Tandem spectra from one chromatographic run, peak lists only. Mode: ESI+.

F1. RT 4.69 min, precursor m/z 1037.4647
#;Ion m/z;int
1;271.2104;5
2;399.2480;7
3;400.2555;4
4;417.1594;19
5;417.2165;7
6;509.1877;8
7;565.2375;14
8;621.3080;100
9;639.3380;4
10;643.2776;5
11;644.2789;2
12;645.3000;3
13;646.3002;5
14;659.2744;2
15;1037.4655;65

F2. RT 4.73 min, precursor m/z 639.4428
#;Ion m/z;int
1;215.1432;3
2;223.0516;6
3;224.0552;4
4;271.2060;5
5;272.2092;7
6;279.1144;7
7;280.1179;6
8;335.1772;9
9;336.1808;11
10;453.1219;8
11;454.1255;10
12;509.1836;17
13;510.1868;26
14;565.2469;11
15;566.2487;37
16;621.3096;6
17;622.3107;100
18;623.9478;4

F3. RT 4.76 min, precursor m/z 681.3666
#;Ion m/z;int
1;215.1422;2
2;223.0517;5
3;271.2052;6
4;279.1143;7
5;335.1768;10
6;453.1218;11
7;509.1837;36
8;565.2462;37
9;621.3076;100
10;622.3121;2
11;681.3710;13

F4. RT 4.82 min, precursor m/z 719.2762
#;Ion m/z;int
1;58.0672;1
2;99.0928;5
3;184.0734;36
4;325.0796;1
5;363.3471;2
6;367.0929;2
7;447.3407;2
8;465.3435;29
9;615.2861;1
10;615.3071;1
11;657.0623;1
12;657.1721;1
13;659.2573;6
14;701.5546;6
15;719.2771;100

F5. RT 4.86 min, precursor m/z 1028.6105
#;Ion m/z;int
1;149.0234;2
2;391.2848;18
3;509.1838;4
4;565.2470;7
5;621.3097;100
6;638.3362;34
7;1028.6147;22

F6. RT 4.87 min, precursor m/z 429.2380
#;Ion m/z;int
1;88.1124;2
2;89.1167;1
3;101.1133;1
4;102.1307;1
5;163.1128;1
6;165.0879;4
7;165.1008;1
8;177.0970;1
9;191.1042;1
10;205.1084;1
11;383.3676;3
12;385.0040;1
13;429.2404;100

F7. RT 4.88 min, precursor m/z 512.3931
#;Ion m/z;int
1;125.0598;5
2;133.0874;4
3;327.2015;17
4;335.3347;5
5;373.3452;5
6;375.3257;16
7;379.3582;6
8;389.3406;6
9;391.3565;13
10;399.3259;4
11;407.3507;27
12;417.3353;9
13;419.3557;5
14;421.3690;8
15;435.3470;36
16;449.3624;12
17;495.3720;18
18;512.4002;100

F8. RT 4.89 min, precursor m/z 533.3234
#;Ion m/z;int
1;88.1113;1
2;100.1121;1
3;143.1172;11
4;197.0887;1
5;249.0251;1
6;249.0363;1
7;321.0963;1
8;447.2713;2
9;447.2989;1
10;473.2609;1
11;473.2816;3
12;473.3065;2
13;515.3678;2
14;516.2269;2
15;516.3612;3
16;516.3822;1
17;516.4145;1
18;533.3243;100

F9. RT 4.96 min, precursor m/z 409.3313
#;Ion m/z;int
1;57.0732;3
2;71.0865;5
3;113.1353;4
4;149.0229;100
5;150.0260;52
6;151.0741;3
7;165.0913;5
8;167.0325;15
9;168.0355;9
10;177.0886;3
11;219.1372;3
12;261.1485;3
13;262.1490;4
14;279.1573;4
15;280.1627;10
16;321.2381;5
17;392.2874;87
18;409.3272;35

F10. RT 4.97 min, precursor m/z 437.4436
#;Ion m/z;int
1;88.1127;51
2;100.1120;4
3;149.0224;55
4;150.0267;25
5;167.0333;12
6;168.0376;5
7;261.1495;4
8;279.1577;5
9;280.1537;3
10;316.9945;3
11;350.2165;6
12;350.3508;10
13;377.3039;8
14;377.3529;8
15;391.2896;9
16;392.2890;100
17;420.3280;27
18;437.4440;41

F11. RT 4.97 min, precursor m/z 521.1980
#;Ion m/z;int
1;59.0631;14
2;88.1112;2
3;147.0216;7
4;147.1149;3
5;165.0312;4
6;229.0007;7
7;305.0336;6
8;335.1793;2
9;361.0952;9
10;417.1587;100
11;521.1963;89

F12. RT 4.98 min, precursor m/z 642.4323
#;Ion m/z;int
1;105.0715;11
2;129.0523;2
3;355.0722;2
4;385.2808;3
5;448.4270;4
6;505.3527;9
7;601.4559;4
8;607.4091;9
9;625.3018;4
10;625.3724;4
11;625.4097;88
12;640.4006;3
13;642.4374;100

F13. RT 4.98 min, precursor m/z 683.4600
#;Ion m/z;int
1;59.0646;10
2;293.1607;2
3;413.2698;10
4;510.1929;4
5;545.2963;6
6;563.2870;4
7;567.2703;15
8;610.2789;23
9;623.1754;7
10;623.3109;100
11;623.4290;2

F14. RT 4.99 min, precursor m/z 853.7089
#;Ion m/z;int
1;117.0909;3
2;175.1309;7
3;233.1721;5
4;291.2165;4
5;349.2555;3
6;541.3915;100
7;576.5040;4
8;836.6800;38
9;853.7039;95

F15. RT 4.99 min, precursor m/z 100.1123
#;Ion m/z;int
1;53.0451;4
2;55.0574;100
3;58.0696;3
4;83.0873;72
5;100.1138;91

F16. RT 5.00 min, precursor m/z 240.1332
#;Ion m/z;int
1;59.0509;3
2;85.0412;37
3;88.1136;3
4;114.0277;4
5;127.0529;5
6;127.0855;64
7;149.0260;5
8;153.1005;4
9;156.0719;7
10;171.0751;2
11;180.1183;3
12;181.0951;4
13;195.1245;2
14;198.0905;13
15;198.1162;5
16;223.1032;9
17;223.1194;8
18;240.1348;100

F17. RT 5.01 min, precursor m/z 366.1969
#;Ion m/z;int
1;84.0831;2
2;88.1127;51
3;127.0850;2
4;139.0286;3
5;201.0434;10
6;223.1091;7
7;279.0933;100
8;279.1748;3
9;282.1860;4
10;283.1697;3
11;284.2923;5
12;306.1581;5
13;324.1912;3
14;349.2937;4
15;366.1993;44

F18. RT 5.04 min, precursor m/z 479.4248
#;Ion m/z;int
1;88.1128;100
2;89.1156;23

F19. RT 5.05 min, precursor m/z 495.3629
#;Ion m/z;int
1;102.1265;2
2;125.0583;3
3;301.1383;8
4;375.3272;4
5;379.3565;2
6;381.3331;5
7;391.3489;8
8;413.2633;100
9;419.3501;4
10;421.3725;3
11;435.3469;3
12;495.3599;22

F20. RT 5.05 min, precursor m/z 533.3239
#;Ion m/z;int
1;100.1110;3
2;143.1171;7
3;143.1566;4
4;231.0178;3
5;249.0181;2
6;249.0336;4
7;330.2196;2
8;473.2928;3
9;533.3231;100

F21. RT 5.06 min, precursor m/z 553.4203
#;Ion m/z;int
1;59.0620;35
2;88.1152;4
3;185.0955;5
4;185.1166;5
5;220.1782;2
6;369.3590;7
7;491.3574;2
8;493.1988;2
9;493.2818;8
10;553.4180;100

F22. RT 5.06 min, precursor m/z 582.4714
#;Ion m/z;int
1;88.0748;3
2;88.1131;52
3;150.0680;2
4;179.1064;6
5;192.1316;10
6;522.3223;5
7;538.4526;13
8;582.4678;100

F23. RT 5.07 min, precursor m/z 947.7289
#;Ion m/z;int
1;485.3557;100
2;552.3475;18
3;670.5685;20
4;770.4800;7
5;770.5133;28
6;917.9271;23

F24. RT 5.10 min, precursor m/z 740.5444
#;Ion m/z;int
1;59.0637;1
2;88.1130;11
3;165.0946;1
4;184.0738;3
5;350.3410;6
6;414.2703;1
7;599.5105;1
8;680.8195;1
9;681.5047;1
10;740.5430;100

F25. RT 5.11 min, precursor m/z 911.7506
#;Ion m/z;int
1;117.0917;3
2;175.1319;6
3;233.1729;6
4;291.2140;4
5;349.2559;3
6;407.2987;2
7;599.4343;99
8;894.7188;37
9;911.7460;100

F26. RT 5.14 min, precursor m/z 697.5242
#;Ion m/z;int
1;514.4395;2
2;514.4611;11
3;517.3683;2
4;638.4180;2
5;638.4541;17
6;697.5198;100

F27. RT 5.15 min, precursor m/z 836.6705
#;Ion m/z;int
1;165.0901;75
2;184.0694;5
3;429.3711;100
4;446.3986;15
5;575.5027;10
6;576.5051;51
7;836.6707;86

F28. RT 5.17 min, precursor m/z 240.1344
#;Ion m/z;int
1;85.0423;20
2;85.0859;2
3;127.0865;59
4;139.0099;2
5;141.0936;4
6;149.0210;2
7;153.0989;5
8;155.1200;4
9;156.0767;4
10;164.0773;3
11;195.1206;5
12;198.0842;5
13;198.0978;3
14;198.1256;3
15;198.1432;4
16;223.0999;3
17;223.1185;13
18;240.1347;100

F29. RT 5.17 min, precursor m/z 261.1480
#;Ion m/z;int
1;54.9901;15
2;88.1154;34
3;98.9771;100
4;99.9815;26
5;101.0130;21
6;101.9557;39
7;140.0000;43
8;141.0036;28
9;141.0389;37
10;159.0300;33
11;159.9123;26
12;159.9917;39
13;160.0336;13
14;160.0470;42
15;201.0145;29
16;201.0585;51
17;201.0895;40
18;244.1237;60

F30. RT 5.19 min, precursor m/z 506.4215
#;Ion m/z;int
1;59.0614;6
2;88.1135;66
3;116.1099;6
4;116.1417;11
5;116.1536;2
6;139.0698;2
7;153.0508;6
8;165.0957;4
9;377.0854;2
10;419.3513;13
11;428.3534;3
12;446.3705;12
13;471.4343;2
14;489.3904;3
15;506.4177;100

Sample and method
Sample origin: Rattus norvegicus
Sample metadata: method: RP LC-QTOF; treatment: 8 weeks exercise training; sex: Female; material: plasma; time: 106 week of age; strain: low responder to training (LRT)
Dataset: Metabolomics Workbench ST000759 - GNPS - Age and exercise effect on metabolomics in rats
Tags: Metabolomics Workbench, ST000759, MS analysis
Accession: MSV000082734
